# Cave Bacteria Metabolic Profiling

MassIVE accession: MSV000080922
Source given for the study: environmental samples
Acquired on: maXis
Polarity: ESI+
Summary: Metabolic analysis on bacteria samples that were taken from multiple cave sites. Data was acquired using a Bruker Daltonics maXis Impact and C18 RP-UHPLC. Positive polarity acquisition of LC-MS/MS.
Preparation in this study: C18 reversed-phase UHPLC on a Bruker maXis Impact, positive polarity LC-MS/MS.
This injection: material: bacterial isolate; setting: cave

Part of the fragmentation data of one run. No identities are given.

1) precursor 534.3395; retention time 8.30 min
Mass | Abundance
:-: | :-:
172.035 | 3
172.099 | 4
175.036 | 3
203.107 | 4
207.101 | 3
222.113 | 5
223.151 | 3
240.280 | 3
261.134 | 3
279.156 | 4
305.249 | 3
319.255 | 4
329.156 | 3
344.216 | 3
348.711 | 3
362.187 | 3
366.160 | 3
379.173 | 3
407.825 | 4
415.278 | 3
422.215 | 29
422.268 | 3
423.210 | 4
478.282 | 3
504.593 | 3
532.341 | 3
532.418 | 4
534.339 | 100

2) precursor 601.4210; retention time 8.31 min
Mass | Abundance
:-: | :-:
108.087 | 19
117.091 | 45
149.060 | 33
161.081 | 24
162.088 | 19
163.112 | 37
172.098 | 16
216.236 | 15
267.122 | 100
268.124 | 29
313.200 | 19
319.264 | 25
323.186 | 41
324.185 | 21
331.210 | 31
332.212 | 15
371.239 | 24
389.253 | 43
390.256 | 26
415.177 | 22
416.172 | 17
429.290 | 15
431.259 | 18
447.290 | 84
471.236 | 19
503.317 | 19
505.333 | 52
563.383 | 27

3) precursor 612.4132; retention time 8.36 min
Mass | Abundance
:-: | :-:
90.980 | 2
96.018 | 2
117.090 | 2
186.120 | 3
193.135 | 2
205.129 | 2
215.150 | 1
233.176 | 3
273.167 | 2
314.200 | 2
331.206 | 3
332.146 | 1
333.272 | 2
340.112 | 2
347.232 | 1
383.223 | 1
389.245 | 4
390.248 | 2
430.330 | 1
439.271 | 2
447.296 | 3
448.295 | 3
480.286 | 1
505.331 | 2
506.343 | 2
507.350 | 2
563.366 | 3
612.414 | 100

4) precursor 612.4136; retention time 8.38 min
Mass | Abundance
:-: | :-:
91.954 | 1
117.092 | 4
135.006 | 1
147.001 | 2
198.118 | 1
211.147 | 1
215.147 | 2
285.815 | 1
291.197 | 2
312.910 | 1
325.234 | 2
331.266 | 2
333.274 | 3
349.235 | 1
389.259 | 2
421.241 | 1
447.294 | 3
472.277 | 2
473.270 | 2
505.331 | 3
506.323 | 2
532.291 | 2
533.319 | 1
563.370 | 2
565.379 | 2
576.856 | 1
610.386 | 2
612.414 | 100

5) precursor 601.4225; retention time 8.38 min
Mass | Abundance
:-: | :-:
51.904 | 17
117.089 | 58
149.060 | 26
158.130 | 18
163.111 | 21
175.134 | 24
233.169 | 34
239.091 | 19
267.122 | 26
273.171 | 36
313.198 | 23
314.199 | 20
323.185 | 20
325.269 | 22
329.196 | 20
331.211 | 53
371.236 | 35
389.251 | 69
390.251 | 22
445.277 | 18
447.292 | 100
448.297 | 50
505.335 | 62
506.331 | 29
562.349 | 17
563.375 | 36
564.372 | 24
598.411 | 30

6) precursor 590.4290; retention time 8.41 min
Mass | Abundance
:-: | :-:
116.094 | 41
117.094 | 33
173.059 | 28
183.068 | 30
205.086 | 51
206.090 | 44
207.134 | 41
223.096 | 100
228.183 | 33
234.149 | 77
237.099 | 31
241.106 | 28
249.105 | 30
262.137 | 31
265.903 | 30
280.150 | 74
284.798 | 29
297.167 | 29
305.255 | 31
340.212 | 45
418.219 | 42
423.468 | 29
525.292 | 47
530.345 | 60
531.354 | 35
533.310 | 60
534.341 | 36
536.533 | 30

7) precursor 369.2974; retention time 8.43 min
Mass | Abundance
:-: | :-:
95.087 | 29
97.104 | 19
111.118 | 13
129.072 | 13
140.995 | 17
143.016 | 14
147.001 | 14
151.146 | 17
159.123 | 17
161.032 | 15
164.106 | 14
176.988 | 13
179.179 | 13
191.006 | 13
195.141 | 19
201.027 | 13
215.115 | 14
247.245 | 13
259.063 | 14
283.160 | 14
301.207 | 15
309.215 | 13
312.344 | 14
313.216 | 14
320.174 | 14
328.232 | 19
348.700 | 16
369.297 | 100

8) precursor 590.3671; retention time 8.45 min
Mass | Abundance
:-: | :-:
88.048 | 4
99.078 | 4
121.100 | 4
133.086 | 4
191.069 | 4
207.140 | 11
216.108 | 7
223.095 | 11
234.150 | 26
235.142 | 5
254.106 | 4
262.141 | 23
280.155 | 15
281.157 | 5
307.227 | 4
363.156 | 5
418.221 | 18
422.385 | 4
470.315 | 4
475.290 | 4
478.243 | 13
479.247 | 7
530.343 | 19
531.348 | 14
534.333 | 4
588.268 | 4
588.350 | 4
590.365 | 100

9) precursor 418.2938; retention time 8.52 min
Mass | Abundance
:-: | :-:
87.055 | 9
108.038 | 6
118.973 | 5
127.077 | 6
154.059 | 5
155.080 | 6
156.096 | 6
162.993 | 5
184.890 | 8
186.112 | 5
189.091 | 6
209.115 | 6
218.120 | 5
222.128 | 5
247.067 | 5
254.101 | 5
256.004 | 5
260.069 | 5
270.072 | 6
272.137 | 6
278.848 | 6
306.167 | 26
371.247 | 5
375.293 | 7
381.203 | 6
399.134 | 5
399.233 | 5
418.292 | 100

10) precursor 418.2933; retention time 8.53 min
Mass | Abundance
:-: | :-:
95.920 | 7
107.091 | 5
111.054 | 5
119.090 | 6
123.042 | 10
125.028 | 5
135.094 | 5
137.076 | 6
142.085 | 6
148.047 | 5
158.079 | 6
163.936 | 6
166.052 | 6
171.069 | 6
172.099 | 5
179.086 | 5
241.078 | 6
248.290 | 5
254.109 | 5
304.154 | 6
306.170 | 25
336.216 | 5
359.213 | 5
370.260 | 5
375.284 | 6
399.320 | 5
399.690 | 6
418.293 | 100

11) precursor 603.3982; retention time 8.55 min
Mass | Abundance
:-: | :-:
139.121 | 5
177.139 | 6
184.889 | 6
223.145 | 15
223.180 | 6
224.105 | 8
234.179 | 6
254.084 | 5
269.144 | 11
301.194 | 12
303.187 | 5
325.212 | 11
361.212 | 21
362.201 | 16
378.166 | 6
387.264 | 11
389.206 | 8
409.274 | 21
410.267 | 9
431.250 | 6
491.275 | 9
521.400 | 8
522.396 | 10
543.382 | 30
544.382 | 10
545.381 | 8
601.426 | 10
603.399 | 100

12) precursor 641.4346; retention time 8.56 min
Mass | Abundance
:-: | :-:
81.069 | 2
143.018 | 2
158.083 | 3
175.136 | 2
186.129 | 2
197.123 | 2
207.934 | 2
243.850 | 2
255.160 | 2
331.213 | 2
337.186 | 2
346.781 | 3
389.251 | 5
390.254 | 2
391.270 | 2
447.296 | 6
447.362 | 2
448.294 | 3
505.332 | 3
506.342 | 2
545.356 | 2
554.444 | 2
563.372 | 3
564.388 | 2
621.422 | 2
629.631 | 2
639.373 | 2
641.434 | 100

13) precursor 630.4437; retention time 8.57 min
Mass | Abundance
:-: | :-:
115.075 | 20
117.092 | 51
157.122 | 24
175.137 | 36
223.112 | 14
233.186 | 13
247.098 | 16
255.159 | 24
313.199 | 42
314.198 | 20
331.208 | 28
346.384 | 12
349.269 | 12
371.238 | 23
387.235 | 14
389.252 | 100
390.251 | 18
429.284 | 12
447.293 | 96
448.297 | 45
505.334 | 63
506.339 | 18
545.369 | 15
561.363 | 24
563.379 | 39
564.376 | 23
619.413 | 17
621.422 | 26

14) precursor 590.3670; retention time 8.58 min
Mass | Abundance
:-: | :-:
171.121 | 6
188.142 | 10
189.127 | 6
216.138 | 17
217.138 | 8
218.152 | 5
232.134 | 6
234.148 | 12
235.132 | 5
244.137 | 7
249.109 | 5
262.144 | 18
280.153 | 25
302.158 | 5
322.166 | 6
358.196 | 7
418.222 | 16
419.223 | 6
470.328 | 16
474.288 | 8
478.243 | 9
525.288 | 6
528.323 | 7
530.346 | 36
531.344 | 17
532.355 | 7
588.351 | 6
590.369 | 100

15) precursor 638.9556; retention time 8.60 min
Mass | Abundance
:-: | :-:
87.047 | 32
88.045 | 28
117.089 | 50
161.110 | 32
183.071 | 27
186.127 | 27
219.081 | 32
233.177 | 50
247.104 | 33
253.109 | 43
295.135 | 33
307.156 | 31
313.196 | 27
331.207 | 62
338.180 | 31
379.315 | 34
387.228 | 36
390.257 | 60
447.294 | 54
448.485 | 30
505.329 | 100
563.380 | 82
564.373 | 49
588.454 | 33
621.416 | 73
622.431 | 49
636.410 | 72
637.394 | 27

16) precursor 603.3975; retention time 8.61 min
Mass | Abundance
:-: | :-:
179.158 | 6
184.888 | 7
223.145 | 15
250.143 | 7
269.149 | 13
279.207 | 7
307.199 | 8
308.213 | 6
325.214 | 17
353.207 | 9
361.211 | 13
389.210 | 6
390.190 | 7
409.271 | 26
410.270 | 6
430.271 | 6
431.253 | 12
459.322 | 9
465.333 | 6
491.279 | 25
492.271 | 8
521.395 | 25
522.400 | 11
543.378 | 50
544.380 | 17
547.327 | 7
601.434 | 7
603.400 | 100

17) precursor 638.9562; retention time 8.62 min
Mass | Abundance
:-: | :-:
108.085 | 32
117.089 | 41
127.045 | 29
166.070 | 30
168.111 | 27
176.143 | 28
207.107 | 33
233.171 | 44
256.163 | 31
301.144 | 29
302.205 | 38
313.195 | 28
332.214 | 35
361.262 | 38
389.252 | 55
447.294 | 38
505.329 | 100
541.337 | 32
554.846 | 35
563.378 | 37
575.359 | 45
576.383 | 50
587.365 | 32
619.398 | 33
621.409 | 42
621.431 | 43
636.411 | 37
637.402 | 32

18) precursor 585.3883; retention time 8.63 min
Mass | Abundance
:-: | :-:
85.027 | 6
140.114 | 8
153.053 | 7
171.065 | 9
205.175 | 8
216.137 | 7
225.097 | 6
232.139 | 6
237.115 | 6
278.138 | 8
281.139 | 8
289.196 | 8
317.190 | 7
318.185 | 7
335.192 | 10
352.258 | 6
361.229 | 7
384.251 | 6
401.137 | 6
413.240 | 8
421.256 | 100
422.259 | 32
423.263 | 6
473.256 | 14
558.021 | 8
583.294 | 14
583.370 | 6
585.390 | 21

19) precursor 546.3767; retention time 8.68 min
Mass | Abundance
:-: | :-:
121.068 | 3
158.007 | 3
161.065 | 3
161.103 | 3
181.090 | 3
193.094 | 3
207.069 | 3
225.082 | 5
233.088 | 3
243.095 | 3
276.158 | 4
304.113 | 7
322.123 | 7
323.133 | 4
325.093 | 3
377.194 | 4
390.197 | 3
416.233 | 3
432.243 | 5
433.240 | 3
434.254 | 26
435.254 | 7
437.209 | 3
489.324 | 4
489.383 | 3
503.376 | 3
536.547 | 3
546.377 | 100

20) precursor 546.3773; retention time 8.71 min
Mass | Abundance
:-: | :-:
111.124 | 5
138.975 | 4
161.098 | 4
178.878 | 4
187.120 | 4
206.187 | 4
208.807 | 4
214.108 | 4
225.079 | 7
229.160 | 4
258.145 | 8
276.162 | 7
302.143 | 4
304.114 | 5
320.128 | 4
322.131 | 10
323.133 | 4
378.228 | 6
416.238 | 8
432.239 | 7
434.251 | 27
435.260 | 7
437.209 | 7
456.360 | 4
489.316 | 7
507.341 | 4
544.363 | 5
546.378 | 100

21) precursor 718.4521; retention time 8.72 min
Mass | Abundance
:-: | :-:
270.151 | 5
288.162 | 5
289.157 | 2
305.181 | 2
316.154 | 2
334.167 | 7
352.182 | 2
374.154 | 3
377.304 | 2
434.180 | 2
486.284 | 5
486.339 | 3
487.286 | 6
519.264 | 8
520.270 | 3
546.307 | 16
547.309 | 7
598.410 | 8
604.326 | 2
606.329 | 7
607.333 | 3
658.431 | 24
658.515 | 2
659.428 | 10
661.410 | 2
715.447 | 7
716.444 | 8
718.451 | 100

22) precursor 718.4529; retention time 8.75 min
Mass | Abundance
:-: | :-:
260.168 | 3
270.160 | 3
288.161 | 5
306.170 | 4
316.159 | 3
334.165 | 6
335.168 | 3
352.175 | 4
374.156 | 3
486.287 | 6
519.263 | 5
520.262 | 3
546.310 | 18
547.311 | 4
548.377 | 2
549.253 | 3
598.413 | 7
599.406 | 3
606.326 | 4
616.414 | 4
656.415 | 5
657.416 | 3
658.433 | 23
659.435 | 6
660.448 | 3
715.450 | 6
716.454 | 12
718.454 | 100

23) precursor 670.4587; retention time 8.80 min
Mass | Abundance
:-: | :-:
117.090 | 3
184.887 | 2
206.139 | 2
231.196 | 2
278.159 | 2
299.211 | 2
313.198 | 2
332.204 | 3
343.207 | 3
344.203 | 2
361.215 | 3
371.236 | 4
389.257 | 2
391.262 | 2
392.814 | 3
421.258 | 5
447.296 | 4
448.293 | 2
493.469 | 2
497.270 | 3
505.339 | 4
506.338 | 2
563.373 | 2
611.220 | 2
611.417 | 2
619.405 | 2
667.417 | 2
670.459 | 100

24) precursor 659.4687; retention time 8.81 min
Mass | Abundance
:-: | :-:
99.085 | 18
117.092 | 56
157.105 | 18
175.135 | 21
186.126 | 18
233.175 | 25
255.156 | 30
313.200 | 24
331.213 | 62
365.192 | 26
371.239 | 25
387.235 | 22
389.254 | 100
390.264 | 18
429.283 | 24
447.294 | 77
448.292 | 21
503.319 | 39
505.338 | 75
506.339 | 20
519.267 | 46
561.366 | 18
563.379 | 47
619.191 | 36
619.400 | 28
621.420 | 41
622.423 | 32
657.416 | 31

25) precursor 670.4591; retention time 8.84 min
Mass | Abundance
:-: | :-:
79.056 | 2
101.075 | 2
117.092 | 2
159.970 | 2
172.101 | 3
191.788 | 2
271.152 | 2
283.261 | 2
302.212 | 2
310.182 | 2
316.211 | 2
331.212 | 3
332.191 | 3
343.207 | 3
381.185 | 2
389.255 | 5
390.253 | 2
421.258 | 3
447.297 | 2
495.325 | 2
505.337 | 6
563.374 | 2
604.413 | 2
621.415 | 2
667.398 | 2
668.435 | 2
668.620 | 3
670.459 | 100

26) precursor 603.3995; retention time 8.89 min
Mass | Abundance
:-: | :-:
108.021 | 19
190.120 | 15
223.098 | 19
223.143 | 34
241.080 | 14
241.108 | 37
250.145 | 32
251.142 | 25
253.169 | 16
269.156 | 25
313.192 | 33
325.212 | 38
353.205 | 14
381.305 | 18
407.373 | 15
410.295 | 22
431.252 | 18
437.335 | 18
446.307 | 14
491.277 | 22
521.392 | 50
522.394 | 16
540.381 | 14
543.377 | 100
544.379 | 41
545.392 | 15
599.602 | 15
603.400 | 77

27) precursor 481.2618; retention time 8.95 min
Mass | Abundance
:-: | :-:
76.958 | 5
99.094 | 4
125.137 | 5
133.098 | 5
139.078 | 4
142.078 | 4
162.932 | 5
172.097 | 17
184.890 | 7
225.142 | 8
226.145 | 4
254.096 | 6
259.245 | 4
287.167 | 5
297.036 | 5
306.035 | 4
310.320 | 4
313.212 | 5
331.159 | 5
337.909 | 4
342.017 | 4
347.124 | 6
384.301 | 4
423.377 | 4
434.331 | 4
459.492 | 4
479.303 | 6
481.262 | 100

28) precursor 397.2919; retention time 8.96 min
Mass | Abundance
:-: | :-:
79.059 | 12
99.082 | 9
100.973 | 12
137.008 | 12
144.995 | 11
145.105 | 10
147.114 | 10
158.009 | 11
163.147 | 10
170.975 | 11
175.120 | 12
189.008 | 10
193.003 | 11
195.065 | 10
207.003 | 10
219.024 | 10
234.108 | 10
237.135 | 11
257.048 | 10
283.100 | 12
288.155 | 13
295.807 | 10
331.175 | 11
332.254 | 10
354.200 | 10
378.358 | 10
380.321 | 12
397.293 | 100

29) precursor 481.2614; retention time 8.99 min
Mass | Abundance
:-: | :-:
97.066 | 7
133.097 | 5
137.090 | 5
149.134 | 4
150.921 | 5
157.090 | 5
209.033 | 5
220.982 | 6
222.085 | 5
254.108 | 11
287.163 | 5
294.134 | 5
311.072 | 5
316.265 | 5
319.117 | 5
335.220 | 5
345.180 | 5
353.941 | 5
364.824 | 6
410.164 | 4
422.371 | 6
444.660 | 5
455.019 | 5
478.316 | 5
479.256 | 5
479.342 | 4
479.434 | 5
481.260 | 100

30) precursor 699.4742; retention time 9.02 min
Mass | Abundance
:-: | :-:
76.041 | 2
169.083 | 2
175.120 | 2
223.124 | 2
226.106 | 2
226.946 | 2
313.190 | 2
315.192 | 2
327.218 | 2
331.210 | 2
334.166 | 3
390.274 | 2
407.286 | 2
414.123 | 2
447.292 | 2
448.305 | 3
449.300 | 3
467.352 | 2
505.334 | 2
506.438 | 2
507.345 | 2
544.610 | 2
561.358 | 2
564.376 | 3
643.413 | 3
687.623 | 2
697.408 | 2
699.473 | 100

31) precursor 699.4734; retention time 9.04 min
Mass | Abundance
:-: | :-:
87.047 | 2
107.046 | 2
174.011 | 2
175.132 | 2
186.103 | 2
267.210 | 2
299.098 | 2
300.058 | 2
331.212 | 2
337.169 | 3
390.246 | 2
402.303 | 2
426.248 | 2
447.288 | 2
473.374 | 2
487.319 | 2
493.319 | 2
505.341 | 4
506.331 | 3
531.354 | 2
557.376 | 2
563.383 | 2
621.424 | 3
639.463 | 2
656.418 | 2
679.448 | 2
697.384 | 2
699.475 | 100

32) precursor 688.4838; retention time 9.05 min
Mass | Abundance
:-: | :-:
117.091 | 100
118.092 | 17
155.146 | 17
175.135 | 41
176.150 | 17
215.167 | 23
255.153 | 25
314.197 | 28
387.238 | 20
389.248 | 72
389.308 | 17
390.250 | 28
391.261 | 24
429.279 | 21
447.290 | 83
503.315 | 31
505.333 | 69
506.342 | 22
545.377 | 19
563.376 | 30
564.381 | 37
619.392 | 17
621.411 | 51
631.433 | 20
661.445 | 17
677.456 | 25
679.458 | 42
680.437 | 17

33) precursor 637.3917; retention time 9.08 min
Mass | Abundance
:-: | :-:
107.048 | 7
172.095 | 7
190.854 | 6
193.089 | 7
197.122 | 6
209.084 | 12
211.097 | 100
212.100 | 9
213.102 | 6
216.176 | 9
238.115 | 7
247.060 | 6
251.091 | 12
253.110 | 10
255.104 | 7
262.174 | 10
269.104 | 8
271.116 | 9
288.165 | 8
332.207 | 6
336.181 | 8
345.784 | 6
408.250 | 7
527.298 | 6
576.390 | 9
577.374 | 7
635.375 | 24
637.388 | 33

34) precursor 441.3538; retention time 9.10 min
Mass | Abundance
:-: | :-:
87.057 | 6
90.979 | 7
95.083 | 10
95.098 | 7
99.046 | 6
107.099 | 6
109.062 | 7
109.106 | 6
135.012 | 6
135.116 | 6
139.075 | 6
151.993 | 6
158.079 | 6
161.137 | 7
172.096 | 9
196.116 | 6
209.902 | 6
246.095 | 6
268.157 | 6
272.146 | 6
277.289 | 6
360.194 | 8
385.209 | 6
392.004 | 5
396.432 | 6
439.245 | 8
439.505 | 7
441.353 | 100

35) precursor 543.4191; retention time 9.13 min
Mass | Abundance
:-: | :-:
123.050 | 4
127.096 | 3
138.055 | 5
153.132 | 4
157.051 | 3
158.084 | 3
162.911 | 3
165.054 | 4
170.962 | 3
183.057 | 3
195.140 | 3
249.129 | 3
258.186 | 4
280.955 | 3
311.160 | 3
316.110 | 3
330.018 | 3
342.237 | 3
344.182 | 3
370.261 | 7
409.206 | 3
482.378 | 5
507.078 | 3
516.472 | 3
540.373 | 4
541.376 | 3
541.521 | 4
543.420 | 100

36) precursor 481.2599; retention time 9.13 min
Mass | Abundance
:-: | :-:
95.046 | 5
109.106 | 5
123.123 | 5
125.099 | 6
165.057 | 4
167.083 | 6
172.094 | 5
175.146 | 4
177.093 | 6
183.143 | 5
184.888 | 8
208.143 | 5
213.134 | 5
225.141 | 9
251.135 | 5
254.106 | 6
255.094 | 4
268.118 | 5
284.820 | 5
291.230 | 5
307.266 | 5
343.865 | 5
423.381 | 5
425.391 | 6
461.429 | 5
478.196 | 4
479.244 | 7
481.261 | 100

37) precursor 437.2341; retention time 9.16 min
Mass | Abundance
:-: | :-:
93.072 | 8
123.077 | 7
132.987 | 6
145.021 | 6
147.114 | 7
149.066 | 7
169.067 | 6
182.890 | 7
184.887 | 24
187.005 | 7
191.006 | 6
193.157 | 7
199.000 | 7
211.165 | 7
233.078 | 7
284.810 | 7
328.734 | 6
336.253 | 6
376.365 | 7
383.183 | 6
394.128 | 7
395.202 | 8
434.320 | 6
435.168 | 6
435.206 | 9
435.303 | 9
435.347 | 11
437.235 | 100

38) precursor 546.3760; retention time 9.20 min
Mass | Abundance
:-: | :-:
137.064 | 15
165.052 | 15
183.066 | 14
185.083 | 15
185.884 | 9
201.097 | 7
205.045 | 8
225.094 | 6
297.146 | 6
301.137 | 7
325.079 | 10
342.779 | 8
343.218 | 7
376.196 | 8
388.243 | 9
432.233 | 15
434.249 | 35
435.254 | 9
437.216 | 8
481.263 | 14
490.309 | 9
499.378 | 8
503.366 | 12
543.424 | 44
544.359 | 10
544.426 | 57
544.500 | 8
546.375 | 100

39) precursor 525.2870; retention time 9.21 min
Mass | Abundance
:-: | :-:
90.976 | 6
95.085 | 10
109.098 | 12
111.119 | 6
121.068 | 7
149.098 | 6
158.064 | 5
159.015 | 6
163.109 | 6
177.093 | 6
183.063 | 6
185.096 | 5
194.090 | 6
252.877 | 5
254.112 | 7
263.161 | 6
297.835 | 6
301.141 | 8
361.026 | 7
377.740 | 5
387.269 | 6
515.367 | 6
522.598 | 14
523.257 | 5
523.336 | 8
523.476 | 6
523.603 | 11
525.288 | 100

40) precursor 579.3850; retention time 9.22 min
Mass | Abundance
:-: | :-:
109.104 | 7
117.087 | 7
133.088 | 8
171.134 | 6
172.097 | 13
186.112 | 6
211.096 | 7
212.099 | 6
239.095 | 6
244.937 | 5
259.130 | 6
282.203 | 5
335.221 | 6
337.258 | 6
415.139 | 6
421.249 | 6
431.213 | 5
441.402 | 5
465.245 | 27
466.253 | 7
467.262 | 18
467.361 | 6
468.266 | 8
476.889 | 6
533.347 | 6
577.371 | 48
577.535 | 8
579.385 | 100

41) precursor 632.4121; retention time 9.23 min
Mass | Abundance
:-: | :-:
124.050 | 11
148.979 | 7
184.892 | 11
223.064 | 10
225.039 | 10
226.953 | 8
244.129 | 9
245.134 | 7
266.135 | 16
281.057 | 7
284.808 | 8
288.126 | 7
290.983 | 7
293.211 | 7
308.155 | 12
308.215 | 8
355.068 | 12
401.347 | 8
404.208 | 9
419.101 | 7
460.262 | 13
461.274 | 10
520.281 | 19
572.389 | 24
572.476 | 7
573.402 | 8
629.412 | 8
632.409 | 100

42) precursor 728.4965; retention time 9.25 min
Mass | Abundance
:-: | :-:
101.097 | 2
125.059 | 2
143.087 | 2
163.081 | 2
175.134 | 3
186.136 | 2
195.006 | 3
207.100 | 2
233.172 | 3
233.194 | 2
238.119 | 2
255.157 | 2
295.161 | 2
326.141 | 2
331.203 | 3
337.993 | 2
349.238 | 2
371.244 | 2
375.329 | 2
389.252 | 3
447.285 | 6
505.329 | 6
563.370 | 4
649.465 | 3
671.460 | 5
672.450 | 3
680.461 | 2
728.496 | 100

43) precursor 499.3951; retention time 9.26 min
Mass | Abundance
:-: | :-:
93.070 | 4
109.104 | 3
158.972 | 3
162.906 | 4
171.917 | 3
172.102 | 7
184.889 | 5
187.048 | 3
187.111 | 3
195.174 | 3
217.049 | 3
223.210 | 4
241.110 | 3
254.100 | 4
269.245 | 4
287.093 | 3
302.837 | 3
304.132 | 4
307.873 | 3
324.972 | 3
328.176 | 3
343.228 | 4
394.728 | 4
409.327 | 4
464.182 | 3
497.284 | 9
497.333 | 5
499.396 | 100

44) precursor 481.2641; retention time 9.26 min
Mass | Abundance
:-: | :-:
90.967 | 5
95.087 | 6
106.065 | 4
117.092 | 4
124.120 | 5
127.943 | 5
135.116 | 4
163.145 | 4
172.097 | 5
177.008 | 5
177.090 | 5
179.072 | 6
182.891 | 5
193.204 | 4
206.949 | 4
220.064 | 4
243.200 | 6
249.148 | 4
378.211 | 5
398.842 | 4
415.305 | 4
419.327 | 4
460.677 | 4
474.452 | 4
479.238 | 6
479.264 | 5
479.331 | 12
481.261 | 100

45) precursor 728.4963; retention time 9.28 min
Mass | Abundance
:-: | :-:
139.117 | 2
162.906 | 2
206.149 | 2
219.104 | 2
220.185 | 2
260.165 | 3
265.099 | 2
288.163 | 4
293.170 | 2
306.170 | 5
337.090 | 2
389.255 | 2
390.250 | 3
447.352 | 2
505.337 | 3
569.313 | 3
619.392 | 3
621.418 | 2
622.440 | 2
649.477 | 2
671.463 | 3
672.447 | 3
679.456 | 2
680.447 | 2
705.665 | 2
718.503 | 2
726.674 | 2
728.495 | 100

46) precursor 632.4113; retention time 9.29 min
Mass | Abundance
:-: | :-:
113.097 | 15
136.061 | 10
164.075 | 12
166.088 | 13
169.153 | 10
205.121 | 16
248.127 | 43
251.121 | 19
266.140 | 39
280.175 | 12
284.149 | 16
293.170 | 75
294.175 | 14
308.150 | 14
326.999 | 11
377.233 | 13
433.258 | 12
458.244 | 12
477.319 | 19
491.339 | 11
493.319 | 10
520.291 | 17
570.372 | 11
571.369 | 16
573.396 | 12
629.554 | 23
630.394 | 26
632.413 | 100

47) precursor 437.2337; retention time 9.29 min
Mass | Abundance
:-: | :-:
109.104 | 15
122.093 | 7
127.137 | 7
137.134 | 7
143.030 | 6
147.118 | 7
155.899 | 6
178.049 | 7
179.109 | 7
182.047 | 7
184.887 | 6
188.069 | 6
194.012 | 6
225.989 | 7
238.103 | 6
249.139 | 8
269.147 | 6
309.151 | 6
318.873 | 7
357.150 | 6
375.366 | 6
378.930 | 7
389.339 | 9
403.355 | 7
431.324 | 6
434.327 | 7
435.221 | 8
437.234 | 100

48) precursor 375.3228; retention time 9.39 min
Mass | Abundance
:-: | :-:
79.054 | 13
87.044 | 12
95.081 | 9
105.064 | 11
109.110 | 10
111.119 | 12
122.100 | 10
145.069 | 9
164.990 | 11
172.095 | 13
175.140 | 11
189.003 | 11
192.147 | 10
199.106 | 14
201.134 | 9
210.184 | 12
223.106 | 11
235.116 | 9
249.092 | 13
254.244 | 12
277.216 | 12
285.142 | 9
299.225 | 10
329.174 | 10
360.150 | 12
373.221 | 24
373.307 | 26
375.322 | 100

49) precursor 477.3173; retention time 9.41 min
Mass | Abundance
:-: | :-:
125.061 | 31
126.065 | 19
153.054 | 43
155.071 | 35
171.067 | 26
172.096 | 13
173.079 | 14
191.071 | 13
216.932 | 13
223.040 | 13
236.126 | 14
251.046 | 37
252.074 | 18
305.169 | 25
307.107 | 32
308.110 | 13
363.169 | 19
365.193 | 23
367.204 | 18
415.276 | 13
417.369 | 13
418.291 | 20
429.258 | 14
429.371 | 18
431.307 | 16
431.359 | 22
475.374 | 21
477.316 | 100

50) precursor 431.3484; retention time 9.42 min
Mass | Abundance
:-: | :-:
87.046 | 7
95.087 | 7
97.029 | 7
97.101 | 9
133.100 | 7
156.080 | 8
159.117 | 7
180.014 | 7
180.955 | 7
180.975 | 8
183.122 | 7
188.039 | 7
195.991 | 7
202.124 | 7
207.100 | 7
212.090 | 7
212.116 | 7
243.216 | 7
251.050 | 19
263.151 | 8
292.149 | 7
295.284 | 7
372.799 | 8
373.227 | 7
416.362 | 7
429.251 | 7
429.300 | 11
431.348 | 100

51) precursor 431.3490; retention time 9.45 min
Mass | Abundance
:-: | :-:
83.086 | 14
107.050 | 14
158.084 | 13
160.002 | 10
166.978 | 10
175.109 | 12
215.109 | 11
216.124 | 10
224.116 | 10
226.960 | 15
229.008 | 19
239.239 | 12
263.080 | 11
267.077 | 10
270.143 | 11
292.045 | 11
295.035 | 10
325.315 | 10
341.289 | 12
385.279 | 10
387.319 | 15
388.329 | 11
413.330 | 11
417.369 | 10
429.176 | 10
429.243 | 25
429.324 | 14
431.347 | 100
